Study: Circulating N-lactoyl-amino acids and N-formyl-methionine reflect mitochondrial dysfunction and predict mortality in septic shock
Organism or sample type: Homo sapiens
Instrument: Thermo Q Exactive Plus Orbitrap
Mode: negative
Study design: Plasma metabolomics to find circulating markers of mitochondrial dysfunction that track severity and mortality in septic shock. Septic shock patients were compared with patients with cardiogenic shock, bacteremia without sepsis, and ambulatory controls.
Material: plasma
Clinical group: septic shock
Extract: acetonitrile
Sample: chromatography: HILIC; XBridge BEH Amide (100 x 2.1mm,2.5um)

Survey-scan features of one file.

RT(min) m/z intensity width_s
8.11 155.046 7.3e4 57
8.13 145.062 3.9e5 27
8.13 182.032 3.1e5 187
8.13 107.046 1.3e5 45
8.13 193.035 8.1e4 61
8.13 189.125 7.1e4 11
8.15 154.062 4.8e5 21
8.15 293.176 1.8e5 274
8.15 341.192 1.2e5 11
8.15 299.170 1.0e5 18
8.15 104.036 8.0e4 49
8.15 118.051 6.9e4 35
8.15 325.162 6.6e4 12
8.15 331.182 4.0e4 14
8.15 461.151 3.5e4 10
8.17 159.114 8.5e5 9
8.17 146.102 7.9e5 12
8.17 313.089 9.7e4 12
8.17 331.100 5.5e4 14
8.17 243.075 4.0e4 17
8.17 132.080 3.7e4 18
8.17 139.026 3.6e4 76
8.17 112.015 3.5e4 81
8.17 361.111 3.5e4 12
8.19 319.064 7.8e5 15
8.19 265.057 2.6e5 15
8.19 227.101 2.4e5 26
8.19 313.186 1.7e5 12
8.19 185.091 1.7e5 17
8.19 167.021 1.2e5 75
8.19 347.060 9.7e4 19
8.19 267.094 8.0e4 17
8.19 229.081 5.2e4 19
8.19 333.079 4.9e4 10
8.19 309.105 4.0e4 17
8.19 203.057 3.5e4 20
8.19 115.921 3.3e4 16
8.21 247.166 2.0e5 11
8.21 98.949 8.6e4 135
8.21 145.103 6.3e4 11
8.21 241.086 3.9e4 16
8.23 72.993 1.1e5 449
8.25 385.017 5.5e4 19
8.29 131.035 8.6e4 361
8.36 216.929 1.9e5 288
8.38 194.947 1.3e5 305
8.38 82.954 7.7e4 119
8.38 198.918 5.2e4 280
8.38 161.093 5.0e4 20
8.48 95.980 3.4e4 197
8.57 173.130 9.1e4 10
8.69 114.936 5.4e4 238
8.69 320.914 4.2e4 206
8.74 116.929 7.3e5 78
8.76 176.936 6.3e4 324
8.76 314.906 5.0e4 267
8.80 191.011 7.9e4 45
8.80 106.059 3.9e4 470
8.86 112.040 7.3e4 221
8.86 191.039 3.6e4 59
8.89 323.146 3.7e4 22
8.93 377.002 4.3e4 60
8.95 191.027 8.5e4 68
8.95 344.013 8.3e4 58
8.97 294.994 1.0e5 60
8.97 191.011 8.7e4 40
8.97 710.979 4.8e4 40
8.97 561.931 4.6e4 69
8.99 342.000 9.8e5 59
8.99 190.036 4.0e5 76
8.99 299.025 4.9e4 63
8.99 567.939 4.4e4 68
9.01 425.998 2.1e5 68
9.01 465.991 5.6e4 67
9.05 300.005 5.5e4 55
9.12 88.988 3.1e5 109
9.12 200.986 1.9e5 118
9.12 344.023 4.2e4 59
9.14 463.954 1.8e5 72
9.14 688.997 4.6e4 41
9.16 344.017 1.1e5 60
9.16 343.004 1.1e5 59
9.16 485.936 8.9e4 63
9.16 461.965 8.1e4 65
9.16 508.001 7.7e4 68
9.16 74.025 7.6e4 322
9.16 583.913 5.6e4 73
9.18 119.035 6.6e5 130
9.18 590.005 3.9e4 68
9.20 343.978 1.1e5 45
9.22 191.013 7.3e4 33
9.22 543.968 3.9e4 68
9.37 116.929 9.1e5 31
9.37 254.913 4.1e4 274
9.42 89.025 1.0e6 66
9.44 234.914 9.0e4 261
9.68 174.947 4.7e5 196
9.68 191.013 5.2e4 17
9.89 116.929 9.6e5 36
9.96 122.025 6.9e4 72
